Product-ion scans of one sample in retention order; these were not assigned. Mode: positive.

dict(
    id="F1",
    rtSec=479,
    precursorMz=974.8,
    peaks={227.0: 1.00, 243.9: 0.29, 309.1: 0.27, 312.2: 0.26, 362.9: 0.89, 423.3: 0.26, 430.9: 0.53, 498.9: 0.35, 575.9: 0.25, 975.2: 0.32}
)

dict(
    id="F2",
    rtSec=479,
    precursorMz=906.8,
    peaks={50.2: 0.20, 126.1: 0.20, 159.0: 0.39, 227.0: 1.00, 234.6: 0.20, 245.1: 0.25, 362.9: 0.27, 430.9: 0.30, 514.9: 0.21, 723.8: 0.22}
)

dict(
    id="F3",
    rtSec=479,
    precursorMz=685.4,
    peaks={228.0: 0.20, 254.1: 0.19, 364.9: 0.19, 436.2: 0.23, 643.3: 0.19, 649.9: 0.19, 661.5: 0.20, 683.7: 0.19, 685.4: 1.00, 685.6: 0.21}
)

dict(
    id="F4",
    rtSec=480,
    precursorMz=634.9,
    peaks={91.0: 0.16, 138.0: 0.19, 159.0: 1.00, 227.0: 0.96, 228.0: 0.25, 263.2: 0.20, 371.2: 0.23, 382.2: 0.16, 464.9: 0.16, 481.0: 0.17}
)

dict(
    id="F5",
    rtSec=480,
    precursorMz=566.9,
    peaks={58.0: 0.23, 116.3: 0.23, 159.0: 1.00, 189.1: 0.23, 227.0: 0.60, 230.2: 0.25, 282.9: 0.24, 298.9: 0.29, 547.1: 0.30, 551.3: 0.24}
)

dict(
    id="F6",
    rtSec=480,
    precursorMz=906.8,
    peaks={77.0: 0.23, 155.1: 0.20, 159.0: 0.34, 227.0: 1.00, 362.9: 0.22, 430.9: 0.23, 473.4: 0.20, 506.7: 0.22, 566.9: 0.22, 841.5: 0.29}
)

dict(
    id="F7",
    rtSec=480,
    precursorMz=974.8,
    peaks={68.0: 0.27, 227.0: 1.00, 287.0: 0.36, 338.6: 0.27, 362.9: 0.73, 430.9: 0.45, 499.9: 0.33, 621.4: 0.25, 842.9: 0.24, 974.7: 0.25}
)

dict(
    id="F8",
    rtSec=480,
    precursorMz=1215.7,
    peaks={227.0: 1.00, 357.3: 0.60, 362.9: 0.53, 378.6: 0.79, 515.0: 0.53, 601.2: 0.63, 601.3: 0.52, 650.7: 0.57, 857.7: 0.52, 1215.7: 0.90}
)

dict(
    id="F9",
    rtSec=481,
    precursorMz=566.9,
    peaks={87.2: 0.22, 91.0: 0.22, 159.0: 0.97, 160.0: 0.30, 227.0: 1.00, 240.9: 0.26, 282.3: 0.22, 312.3: 0.23, 319.2: 0.29, 334.9: 0.27}
)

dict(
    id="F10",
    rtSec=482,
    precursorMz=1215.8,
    peaks={87.7: 0.55, 159.0: 1.00, 366.9: 0.48, 457.7: 0.49, 653.5: 0.48, 799.7: 0.71, 810.3: 0.49, 885.9: 0.46, 1022.4: 0.51, 1215.7: 0.86}
)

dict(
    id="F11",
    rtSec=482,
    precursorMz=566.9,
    peaks={86.7: 0.15, 89.7: 0.16, 91.0: 0.15, 123.9: 0.18, 129.5: 0.16, 159.0: 0.42, 227.0: 1.00, 230.9: 0.17, 249.0: 0.14, 545.4: 0.17}
)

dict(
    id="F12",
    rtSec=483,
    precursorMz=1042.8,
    peaks={99.6: 0.37, 135.0: 0.33, 159.0: 0.35, 226.9: 1.00, 229.0: 0.40, 287.0: 0.33, 362.9: 0.97, 498.9: 0.33, 685.4: 0.48, 742.7: 0.35}
)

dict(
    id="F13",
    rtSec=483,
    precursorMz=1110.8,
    peaks={159.0: 0.38, 226.9: 1.00, 362.9: 0.55, 366.1: 0.39, 430.9: 0.50, 505.2: 0.39, 507.1: 0.42, 699.4: 0.47, 804.9: 0.39, 835.7: 0.39}
)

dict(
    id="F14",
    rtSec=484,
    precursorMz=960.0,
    peaks={86.3: 0.51, 159.0: 0.42, 165.1: 0.48, 226.9: 1.00, 282.7: 0.48, 406.9: 0.44, 685.4: 0.46, 732.3: 0.47, 769.7: 0.41, 827.5: 0.43}
)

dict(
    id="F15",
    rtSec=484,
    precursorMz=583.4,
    peaks={98.7: 0.26, 107.1: 0.38, 130.9: 0.26, 146.0: 0.29, 227.2: 0.26, 278.2: 0.28, 279.1: 0.28, 447.3: 0.27, 454.1: 0.26, 583.4: 1.00}
)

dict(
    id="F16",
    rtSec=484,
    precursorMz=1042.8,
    peaks={64.0: 0.20, 72.0: 0.20, 123.5: 0.20, 159.0: 0.40, 227.0: 1.00, 242.9: 0.36, 362.9: 0.52, 430.9: 0.69, 533.8: 0.26, 815.0: 0.23}
)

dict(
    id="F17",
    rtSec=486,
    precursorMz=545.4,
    peaks={79.3: 0.38, 169.4: 0.41, 248.7: 0.40, 259.2: 0.43, 296.9: 0.40, 343.2: 0.41, 512.3: 0.35, 512.4: 0.37, 543.5: 0.38, 545.4: 1.00}
)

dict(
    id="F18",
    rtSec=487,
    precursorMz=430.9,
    peaks={91.0: 0.24, 106.5: 0.27, 121.1: 0.26, 147.1: 0.24, 159.0: 1.00, 159.0: 0.31, 227.0: 0.28, 261.1: 0.22, 429.2: 0.30, 431.3: 0.26}
)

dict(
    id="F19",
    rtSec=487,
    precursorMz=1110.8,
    peaks={121.3: 0.22, 159.0: 0.24, 198.3: 0.22, 226.9: 1.00, 242.9: 0.22, 362.9: 0.38, 430.9: 0.43, 432.9: 0.35, 630.4: 0.21, 658.6: 0.20}
)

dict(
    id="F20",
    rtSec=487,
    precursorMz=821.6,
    peaks={140.9: 0.30, 159.0: 0.47, 258.2: 0.28, 283.0: 0.38, 335.1: 0.25, 385.2: 0.28, 385.3: 0.26, 685.4: 0.56, 686.4: 0.30, 821.6: 1.00}
)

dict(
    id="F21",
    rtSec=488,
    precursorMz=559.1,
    peaks={159.0: 0.40, 162.9: 0.36, 205.1: 0.30, 221.0: 0.25, 222.9: 0.34, 240.9: 0.34, 374.3: 0.30, 559.1: 1.00, 559.4: 0.27, 559.5: 0.35}
)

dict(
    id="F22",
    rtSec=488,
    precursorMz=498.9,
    peaks={159.0: 1.00, 179.1: 0.22, 184.9: 0.21, 199.4: 0.21, 226.9: 0.65, 229.0: 0.24, 235.1: 0.24, 262.9: 0.24, 496.8: 0.21, 497.3: 0.42}
)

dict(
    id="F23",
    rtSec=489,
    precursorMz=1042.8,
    peaks={73.1: 0.37, 159.0: 0.40, 204.1: 0.30, 226.9: 1.00, 362.9: 0.38, 363.0: 0.34, 430.9: 0.48, 468.9: 0.33, 498.9: 0.52, 736.8: 0.37}
)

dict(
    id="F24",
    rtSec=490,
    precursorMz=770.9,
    peaks={55.4: 0.12, 106.6: 0.10, 152.1: 0.11, 159.0: 0.32, 174.6: 0.10, 227.0: 1.00, 362.9: 0.15, 419.8: 0.10, 545.7: 0.11, 685.5: 0.12}
)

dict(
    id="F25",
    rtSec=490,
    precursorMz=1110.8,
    peaks={135.0: 0.34, 159.0: 0.32, 174.9: 0.35, 208.0: 0.32, 226.9: 0.84, 362.9: 1.00, 430.9: 0.71, 634.9: 0.45, 799.9: 0.34, 838.7: 0.34}
)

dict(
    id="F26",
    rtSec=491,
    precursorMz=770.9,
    peaks={70.8: 0.09, 159.0: 0.58, 227.0: 1.00, 227.9: 0.13, 230.9: 0.13, 362.9: 0.10, 426.7: 0.10, 430.9: 0.13, 767.6: 0.11, 768.6: 0.12}
)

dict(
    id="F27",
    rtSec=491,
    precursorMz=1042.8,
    peaks={171.5: 0.24, 181.0: 0.28, 227.0: 1.00, 283.2: 0.24, 362.9: 0.31, 363.9: 0.23, 376.2: 0.25, 430.9: 0.33, 498.9: 0.36, 763.6: 0.25}
)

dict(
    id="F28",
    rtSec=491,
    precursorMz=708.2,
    peaks={159.0: 0.67, 201.6: 0.75, 298.0: 0.61, 303.2: 0.75, 322.9: 0.80, 361.2: 0.81, 511.8: 0.79, 684.1: 0.65, 706.2: 0.63, 708.2: 1.00}
)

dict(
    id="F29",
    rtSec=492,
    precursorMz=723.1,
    peaks={245.0: 0.10, 312.3: 0.10, 315.2: 0.10, 315.2: 0.12, 319.2: 0.13, 371.9: 0.11, 675.4: 0.11, 685.4: 1.00, 686.4: 0.16, 704.4: 0.11}
)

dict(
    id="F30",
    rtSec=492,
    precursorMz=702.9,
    peaks={154.7: 0.20, 159.0: 1.00, 227.0: 0.99, 227.0: 0.30, 263.4: 0.20, 271.2: 0.21, 362.9: 0.34, 380.8: 0.21, 682.8: 0.21, 699.5: 0.20}
)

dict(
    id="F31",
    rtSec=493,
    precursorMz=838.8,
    peaks={159.0: 0.34, 168.8: 0.12, 216.3: 0.12, 227.0: 1.00, 294.9: 0.12, 362.9: 0.74, 423.2: 0.11, 430.9: 0.11, 431.9: 0.12, 515.0: 0.11}
)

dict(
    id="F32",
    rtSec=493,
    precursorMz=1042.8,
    peaks={141.2: 0.19, 159.0: 0.19, 221.1: 0.21, 226.9: 1.00, 252.9: 0.20, 362.9: 0.18, 430.9: 0.53, 498.9: 0.23, 615.7: 0.19, 686.4: 0.25}
)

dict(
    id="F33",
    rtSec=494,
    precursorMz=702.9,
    peaks={159.0: 0.66, 194.1: 0.11, 226.7: 0.10, 227.0: 1.00, 228.0: 0.11, 357.3: 0.12, 362.9: 0.20, 530.3: 0.14, 700.0: 0.12, 700.7: 0.11}
)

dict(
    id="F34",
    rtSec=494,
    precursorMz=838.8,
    peaks={132.2: 0.12, 133.2: 0.12, 159.0: 0.19, 227.0: 1.00, 294.9: 0.15, 362.9: 0.29, 428.3: 0.12, 430.9: 0.18, 526.2: 0.12, 838.6: 0.13}
)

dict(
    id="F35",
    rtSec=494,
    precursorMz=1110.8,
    peaks={114.4: 0.46, 159.0: 0.35, 227.0: 1.00, 233.7: 0.34, 390.9: 0.38, 430.9: 0.46, 431.0: 0.36, 478.4: 0.35, 576.7: 0.34, 714.1: 0.38}
)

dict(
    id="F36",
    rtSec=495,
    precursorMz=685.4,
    peaks={207.1: 0.08, 213.0: 0.07, 214.2: 0.07, 244.2: 0.07, 597.5: 0.07, 653.4: 0.07, 663.8: 0.07, 682.4: 0.07, 683.5: 0.07, 685.4: 1.00}
)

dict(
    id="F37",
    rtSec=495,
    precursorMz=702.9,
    peaks={83.8: 0.13, 91.0: 0.15, 159.0: 0.73, 219.1: 0.13, 227.0: 1.00, 371.2: 0.15, 404.9: 0.14, 419.4: 0.13, 445.3: 0.14, 550.8: 0.14}
)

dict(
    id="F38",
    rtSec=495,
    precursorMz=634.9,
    peaks={91.0: 0.29, 144.2: 0.24, 153.9: 0.30, 159.0: 0.90, 226.9: 1.00, 294.9: 0.26, 349.3: 0.25, 408.3: 0.27, 547.4: 0.28, 615.0: 0.27}
)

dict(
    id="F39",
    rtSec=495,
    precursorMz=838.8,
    peaks={53.3: 0.21, 159.0: 0.22, 227.0: 1.00, 294.9: 0.22, 295.0: 0.22, 297.3: 0.23, 302.2: 0.21, 362.9: 0.44, 437.2: 0.30, 679.4: 0.20}
)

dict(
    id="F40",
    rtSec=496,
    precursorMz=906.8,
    peaks={64.8: 0.26, 108.1: 0.25, 179.6: 0.26, 188.2: 0.26, 226.9: 1.00, 244.2: 0.25, 362.9: 0.49, 401.3: 0.27, 430.9: 0.43, 858.6: 0.25}
)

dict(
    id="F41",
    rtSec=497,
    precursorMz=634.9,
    peaks={131.9: 0.34, 159.0: 0.63, 160.0: 0.36, 226.9: 1.00, 437.9: 0.39, 496.3: 0.37, 560.9: 0.44, 566.4: 0.40, 588.5: 0.35, 608.5: 0.34}
)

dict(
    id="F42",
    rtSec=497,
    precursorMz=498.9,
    peaks={74.1: 0.32, 111.0: 0.36, 159.0: 1.00, 181.1: 0.35, 227.0: 0.41, 273.1: 0.32, 383.3: 0.32, 440.2: 0.30, 496.3: 0.32, 497.4: 0.31}
)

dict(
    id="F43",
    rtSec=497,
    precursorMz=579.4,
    peaks={282.3: 0.39, 301.2: 1.00, 321.1: 0.38, 431.8: 0.39, 487.3: 0.36, 575.7: 0.37, 576.4: 0.37, 577.3: 0.36, 577.4: 0.36, 577.9: 0.41}
)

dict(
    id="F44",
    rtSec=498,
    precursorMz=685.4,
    peaks={226.9: 0.06, 375.2: 0.05, 418.4: 0.05, 420.3: 0.05, 426.6: 0.06, 586.5: 0.05, 621.4: 0.05, 656.4: 0.05, 682.5: 0.07, 685.4: 1.00}
)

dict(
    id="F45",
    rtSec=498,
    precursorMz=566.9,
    peaks={58.2: 0.22, 91.0: 0.19, 159.0: 1.00, 160.0: 0.18, 227.0: 0.73, 228.0: 0.22, 327.3: 0.18, 545.4: 0.18, 564.4: 0.29, 564.9: 0.19}
)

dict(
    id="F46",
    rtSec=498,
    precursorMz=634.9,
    peaks={109.1: 0.18, 159.0: 0.41, 227.0: 1.00, 231.0: 0.19, 238.2: 0.17, 366.2: 0.18, 424.8: 0.18, 439.4: 0.19, 494.8: 0.18, 635.0: 0.19}
)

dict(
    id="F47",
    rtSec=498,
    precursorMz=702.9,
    peaks={111.3: 0.13, 155.9: 0.13, 159.0: 0.81, 181.1: 0.13, 227.0: 1.00, 362.9: 0.16, 412.8: 0.13, 421.3: 0.17, 431.3: 0.13, 700.5: 0.22}
)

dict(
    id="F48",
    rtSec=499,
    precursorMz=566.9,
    peaks={57.0: 0.17, 120.2: 0.17, 159.0: 1.00, 227.0: 0.78, 266.1: 0.15, 301.2: 0.16, 312.4: 0.18, 347.3: 0.15, 564.4: 0.17, 565.4: 0.21}
)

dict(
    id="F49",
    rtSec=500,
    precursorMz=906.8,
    peaks={159.0: 0.32, 173.1: 0.11, 227.0: 1.00, 230.0: 0.08, 294.9: 0.09, 362.9: 0.17, 430.9: 0.17, 615.8: 0.11, 669.9: 0.09, 841.5: 0.10}
)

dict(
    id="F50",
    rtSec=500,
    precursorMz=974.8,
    peaks={159.0: 0.18, 227.0: 1.00, 294.9: 0.36, 309.1: 0.23, 362.9: 0.43, 386.3: 0.22, 430.9: 0.73, 461.3: 0.19, 498.9: 0.19, 749.4: 0.18}
)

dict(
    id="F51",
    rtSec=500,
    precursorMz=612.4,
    peaks={159.0: 0.68, 187.1: 0.28, 239.2: 0.31, 336.9: 0.26, 370.9: 0.28, 390.3: 0.28, 594.6: 0.25, 609.4: 0.41, 609.9: 0.37, 612.4: 1.00}
)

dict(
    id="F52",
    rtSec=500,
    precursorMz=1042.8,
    peaks={227.0: 1.00, 296.0: 0.26, 301.2: 0.30, 362.9: 0.53, 430.9: 0.65, 431.9: 0.45, 566.9: 0.30, 655.5: 0.25, 709.1: 0.28, 1011.4: 0.32}
)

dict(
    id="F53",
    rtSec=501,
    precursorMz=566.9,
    peaks={54.0: 0.28, 159.0: 1.00, 226.9: 0.77, 240.6: 0.26, 277.1: 0.24, 333.3: 0.32, 534.8: 0.24, 546.4: 0.29, 564.4: 0.24, 567.0: 0.32}
)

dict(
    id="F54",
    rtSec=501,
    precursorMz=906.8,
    peaks={159.0: 0.16, 161.0: 0.13, 196.7: 0.16, 227.0: 1.00, 311.3: 0.25, 362.9: 0.50, 363.0: 0.15, 420.3: 0.14, 430.9: 0.18, 549.5: 0.15}
)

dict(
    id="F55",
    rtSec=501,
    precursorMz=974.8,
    peaks={78.5: 0.21, 159.0: 0.34, 159.8: 0.17, 226.9: 1.00, 294.9: 0.26, 351.2: 0.18, 362.9: 0.48, 430.9: 0.42, 498.9: 0.22, 511.8: 0.20}
)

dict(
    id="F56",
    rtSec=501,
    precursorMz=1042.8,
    peaks={126.5: 0.22, 133.0: 0.21, 159.0: 0.49, 226.9: 1.00, 271.0: 0.28, 294.9: 0.22, 362.9: 0.41, 430.9: 0.21, 566.9: 0.23, 915.8: 0.22}
)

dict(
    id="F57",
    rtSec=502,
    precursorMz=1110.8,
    peaks={159.0: 0.38, 197.6: 0.18, 227.0: 1.00, 257.0: 0.17, 301.1: 0.17, 330.2: 0.21, 430.9: 0.66, 498.9: 0.26, 728.9: 0.18, 1064.6: 0.19}
)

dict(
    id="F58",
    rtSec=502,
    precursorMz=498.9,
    peaks={61.0: 0.33, 159.0: 1.00, 172.1: 0.26, 227.0: 0.78, 228.0: 0.28, 243.0: 0.26, 266.0: 0.27, 284.9: 0.31, 457.3: 0.26, 496.3: 0.33}
)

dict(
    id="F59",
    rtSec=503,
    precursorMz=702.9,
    peaks={159.0: 0.79, 227.0: 1.00, 295.1: 0.18, 371.3: 0.20, 430.9: 0.18, 599.6: 0.18, 678.1: 0.18, 682.4: 0.18, 700.0: 0.19, 700.5: 0.18}
)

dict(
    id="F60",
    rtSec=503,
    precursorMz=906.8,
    peaks={113.0: 0.19, 135.0: 0.23, 135.0: 0.20, 159.0: 0.27, 227.0: 1.00, 294.9: 0.35, 362.9: 0.65, 430.9: 0.59, 571.5: 0.19, 768.6: 0.21}
)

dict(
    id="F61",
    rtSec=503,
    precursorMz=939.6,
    peaks={90.5: 0.16, 226.9: 0.58, 385.1: 0.17, 507.1: 0.27, 597.5: 0.16, 661.4: 0.22, 662.5: 0.20, 831.9: 0.19, 935.5: 0.19, 939.6: 1.00}
)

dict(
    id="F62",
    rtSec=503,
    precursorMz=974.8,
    peaks={159.0: 0.32, 227.0: 1.00, 230.9: 0.21, 294.9: 0.31, 311.1: 0.22, 362.9: 0.61, 430.9: 0.43, 498.9: 0.32, 672.6: 0.20, 701.4: 0.32}
)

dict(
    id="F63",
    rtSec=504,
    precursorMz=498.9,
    peaks={91.0: 0.12, 119.9: 0.12, 142.0: 0.12, 149.1: 0.14, 159.0: 1.00, 226.9: 0.25, 298.9: 0.12, 496.3: 0.12, 496.4: 0.15, 497.4: 0.15}
)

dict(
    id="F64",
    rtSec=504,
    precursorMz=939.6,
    peaks={159.0: 0.22, 201.4: 0.24, 227.0: 0.45, 227.9: 0.23, 277.2: 0.29, 333.0: 0.30, 395.2: 0.22, 474.9: 0.21, 625.5: 0.21, 939.6: 1.00}
)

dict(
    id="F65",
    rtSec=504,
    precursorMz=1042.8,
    peaks={227.0: 1.00, 238.3: 0.20, 301.2: 0.24, 389.4: 0.21, 430.9: 0.41, 498.9: 0.21, 498.9: 0.29, 566.9: 0.23, 758.8: 0.22, 827.8: 0.20}
)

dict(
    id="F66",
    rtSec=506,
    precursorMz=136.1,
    peaks={60.5: 0.17, 93.1: 0.36, 106.1: 0.50, 120.1: 0.76, 121.1: 1.00, 136.1: 0.34}
)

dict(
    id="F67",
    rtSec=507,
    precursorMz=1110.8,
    peaks={159.0: 0.37, 227.0: 1.00, 245.0: 0.27, 294.9: 0.31, 362.9: 0.31, 430.9: 0.87, 566.9: 0.30, 634.9: 0.27, 702.9: 0.32, 839.5: 0.27}
)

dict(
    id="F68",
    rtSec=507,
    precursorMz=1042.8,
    peaks={50.4: 0.20, 159.0: 0.22, 226.9: 1.00, 228.0: 0.24, 229.0: 0.20, 294.6: 0.20, 294.9: 0.22, 362.9: 0.32, 430.9: 0.32, 605.4: 0.20}
)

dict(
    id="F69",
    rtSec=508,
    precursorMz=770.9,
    peaks={158.8: 0.10, 159.0: 0.57, 226.9: 1.00, 228.0: 0.20, 229.0: 0.12, 362.9: 0.28, 430.9: 0.12, 558.6: 0.10, 745.5: 0.14, 750.5: 0.10}
)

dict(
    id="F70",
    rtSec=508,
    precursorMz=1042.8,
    peaks={159.0: 0.40, 223.1: 0.27, 227.0: 1.00, 280.9: 0.26, 362.9: 0.43, 430.9: 0.84, 444.9: 0.25, 567.9: 0.33, 685.5: 0.26, 686.4: 0.34}
)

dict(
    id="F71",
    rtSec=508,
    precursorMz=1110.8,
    peaks={82.4: 0.37, 106.6: 0.36, 159.0: 0.68, 184.9: 0.33, 226.9: 1.00, 307.1: 0.35, 362.9: 0.56, 422.5: 0.35, 430.9: 0.40, 887.7: 0.33}
)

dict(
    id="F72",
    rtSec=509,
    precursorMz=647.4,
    peaks={173.1: 0.61, 184.9: 0.53, 251.6: 0.53, 434.3: 0.48, 459.0: 0.53, 628.4: 0.56, 631.7: 0.59, 644.3: 0.48, 644.5: 0.74, 645.5: 1.00}
)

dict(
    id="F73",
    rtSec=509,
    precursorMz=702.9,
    peaks={141.4: 0.09, 159.0: 0.51, 192.6: 0.09, 226.9: 1.00, 294.9: 0.14, 362.9: 0.25, 615.5: 0.09, 678.1: 0.11, 699.6: 0.11, 700.7: 0.09}
)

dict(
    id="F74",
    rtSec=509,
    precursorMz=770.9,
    peaks={108.1: 0.12, 159.0: 0.40, 227.0: 1.00, 227.9: 0.16, 293.1: 0.11, 294.9: 0.16, 313.9: 0.11, 361.3: 0.11, 362.9: 0.24, 767.6: 0.12}
)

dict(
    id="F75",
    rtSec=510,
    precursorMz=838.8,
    peaks={104.2: 0.10, 109.6: 0.11, 122.9: 0.10, 159.0: 0.39, 227.0: 1.00, 294.9: 0.19, 362.9: 0.24, 414.8: 0.12, 430.9: 0.23, 602.5: 0.10}
)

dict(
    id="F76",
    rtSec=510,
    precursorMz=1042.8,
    peaks={135.0: 0.22, 207.2: 0.22, 226.5: 0.23, 227.0: 1.00, 269.0: 0.26, 303.2: 0.25, 362.9: 0.30, 430.9: 0.88, 570.9: 0.24, 836.5: 0.21}
)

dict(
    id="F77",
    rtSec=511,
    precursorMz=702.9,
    peaks={159.0: 0.77, 203.1: 0.18, 227.0: 1.00, 228.0: 0.18, 387.7: 0.17, 416.3: 0.19, 659.3: 0.18, 664.6: 0.20, 700.0: 0.18, 700.5: 0.19}
)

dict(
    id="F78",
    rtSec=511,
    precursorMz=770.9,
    peaks={76.1: 0.18, 96.9: 0.17, 159.0: 0.50, 227.0: 1.00, 228.0: 0.17, 362.9: 0.30, 392.9: 0.17, 686.0: 0.18, 767.6: 0.27, 767.6: 0.17}
)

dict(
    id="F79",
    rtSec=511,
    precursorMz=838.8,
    peaks={159.0: 0.22, 227.0: 1.00, 294.9: 0.15, 331.2: 0.10, 362.9: 0.50, 363.9: 0.13, 364.9: 0.10, 430.9: 0.10, 546.8: 0.09, 603.3: 0.11}
)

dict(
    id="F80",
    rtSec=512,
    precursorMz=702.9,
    peaks={91.0: 0.18, 102.0: 0.16, 135.0: 0.14, 159.0: 0.58, 159.0: 0.24, 166.1: 0.16, 221.1: 0.14, 227.0: 1.00, 227.0: 0.30, 659.3: 0.15}
)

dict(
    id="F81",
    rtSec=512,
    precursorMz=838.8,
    peaks={159.0: 0.48, 227.0: 1.00, 228.0: 0.18, 294.9: 0.17, 323.1: 0.14, 362.9: 0.26, 387.9: 0.15, 430.9: 0.23, 498.9: 0.15, 687.8: 0.13}
)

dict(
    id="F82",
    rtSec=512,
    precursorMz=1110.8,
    peaks={208.2: 0.20, 227.0: 1.00, 388.9: 0.24, 430.9: 0.53, 498.9: 0.40, 499.9: 0.29, 566.9: 0.20, 586.8: 0.20, 1025.2: 0.19, 1040.4: 0.28}
)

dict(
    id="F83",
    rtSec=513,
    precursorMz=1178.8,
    peaks={103.0: 0.26, 177.1: 0.28, 227.0: 1.00, 430.9: 0.49, 498.9: 0.25, 499.9: 0.25, 566.9: 0.33, 604.3: 0.27, 612.8: 0.34, 728.9: 0.26}
)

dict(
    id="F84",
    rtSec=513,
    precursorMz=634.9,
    peaks={46.4: 0.20, 90.7: 0.16, 104.1: 0.16, 119.3: 0.17, 159.0: 0.86, 227.0: 1.00, 322.8: 0.15, 366.7: 0.17, 586.7: 0.20, 609.7: 0.17}
)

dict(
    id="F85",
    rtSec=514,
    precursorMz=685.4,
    peaks={78.9: 0.13, 99.5: 0.14, 159.0: 0.23, 663.1: 0.15, 681.4: 0.15, 683.0: 0.15, 683.6: 0.24, 683.6: 0.16, 685.4: 1.00, 685.6: 0.16}
)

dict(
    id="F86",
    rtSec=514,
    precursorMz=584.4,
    peaks={223.1: 0.24, 227.0: 0.24, 290.4: 0.26, 331.9: 0.27, 518.7: 0.26, 552.4: 0.24, 582.4: 0.27, 582.4: 0.51, 584.4: 1.00, 584.4: 0.42}
)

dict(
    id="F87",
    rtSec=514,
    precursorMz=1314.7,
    peaks={209.1: 0.45, 227.0: 1.00, 228.0: 0.41, 229.0: 0.43, 294.9: 0.63, 325.0: 0.40, 430.9: 0.45, 635.9: 0.40, 707.0: 0.40, 767.7: 0.40}
)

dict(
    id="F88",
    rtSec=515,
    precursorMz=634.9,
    peaks={72.0: 0.21, 147.1: 0.20, 151.3: 0.21, 159.0: 0.85, 227.0: 1.00, 269.1: 0.25, 289.2: 0.20, 609.7: 0.22, 633.1: 0.21, 634.7: 0.40}
)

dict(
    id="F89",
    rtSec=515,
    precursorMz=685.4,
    peaks={159.0: 0.17, 270.0: 0.14, 303.1: 0.13, 592.9: 0.13, 599.4: 0.14, 677.4: 0.13, 683.6: 0.23, 685.4: 1.00, 685.5: 0.23, 685.8: 0.17}
)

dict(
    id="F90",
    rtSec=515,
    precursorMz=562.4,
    peaks={132.9: 0.29, 159.0: 0.98, 227.0: 0.60, 235.1: 0.31, 335.7: 0.28, 366.9: 0.30, 480.3: 0.37, 498.3: 0.30, 520.8: 0.29, 562.4: 1.00}
)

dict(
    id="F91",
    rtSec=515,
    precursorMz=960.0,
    peaks={75.1: 0.30, 159.0: 0.33, 227.0: 1.00, 227.0: 0.27, 335.2: 0.26, 366.9: 0.26, 387.3: 0.27, 447.2: 0.26, 588.8: 0.30, 668.3: 0.30}
)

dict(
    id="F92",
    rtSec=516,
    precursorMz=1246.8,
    peaks={115.1: 0.26, 159.0: 0.25, 225.7: 0.29, 226.9: 1.00, 236.5: 0.22, 498.9: 0.34, 624.2: 0.25, 634.9: 0.36, 693.9: 0.27, 944.2: 0.23}
)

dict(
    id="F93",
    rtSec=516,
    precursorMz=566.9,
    peaks={140.1: 0.16, 153.1: 0.16, 159.0: 1.00, 177.0: 0.23, 226.9: 0.89, 228.0: 0.17, 322.9: 0.16, 347.3: 0.17, 362.9: 0.16, 565.3: 0.29}
)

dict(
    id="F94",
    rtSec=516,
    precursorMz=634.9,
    peaks={97.5: 0.15, 129.1: 0.15, 159.0: 1.00, 227.0: 0.70, 230.9: 0.17, 401.2: 0.17, 440.9: 0.17, 515.4: 0.16, 612.5: 0.17, 633.3: 0.26}
)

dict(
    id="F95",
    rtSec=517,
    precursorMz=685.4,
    peaks={124.1: 0.08, 135.0: 0.10, 161.1: 0.09, 562.8: 0.09, 662.1: 0.10, 682.5: 0.10, 683.6: 0.11, 683.8: 0.10, 685.4: 1.00, 685.5: 0.20}
)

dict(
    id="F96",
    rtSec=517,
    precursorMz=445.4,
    peaks={148.9: 0.23, 165.1: 0.26, 173.1: 0.32, 224.1: 0.22, 235.1: 0.22, 243.1: 0.24, 291.1: 0.23, 442.3: 0.23, 445.4: 1.00, 445.4: 0.38}
)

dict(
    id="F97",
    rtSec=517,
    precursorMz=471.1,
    peaks={50.8: 0.15, 116.1: 0.52, 117.1: 0.17, 135.0: 0.18, 137.1: 0.17, 172.1: 1.00, 174.1: 0.22, 219.1: 0.21, 265.1: 0.15, 286.0: 0.18}
)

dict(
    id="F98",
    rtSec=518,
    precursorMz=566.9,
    peaks={159.0: 1.00, 160.0: 0.28, 161.0: 0.24, 161.1: 0.20, 181.1: 0.19, 226.9: 0.96, 540.3: 0.22, 564.7: 0.20, 565.0: 0.20, 565.4: 0.26}
)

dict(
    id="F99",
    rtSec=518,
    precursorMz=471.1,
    peaks={52.6: 0.23, 88.7: 0.21, 116.1: 0.20, 159.0: 0.21, 172.1: 1.00, 262.9: 0.21, 270.0: 0.21, 469.4: 0.32, 469.4: 0.19, 471.1: 0.29}
)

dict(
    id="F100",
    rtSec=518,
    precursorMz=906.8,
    peaks={63.5: 0.22, 93.9: 0.19, 159.0: 0.31, 227.0: 1.00, 294.9: 0.30, 348.9: 0.20, 362.9: 0.85, 363.0: 0.28, 430.9: 0.29, 705.2: 0.24}
)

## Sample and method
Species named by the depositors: Actinomyces
Acquired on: maXis
Study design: Fractions of extracts from 39 marine-derived actinomycete bacterial strains were analysed by LC-MS for natural product discovery. Solvent blanks are interspersed between samples. No experimental comparison is designed.
Title: ICBG Stuffs Upload
MassIVE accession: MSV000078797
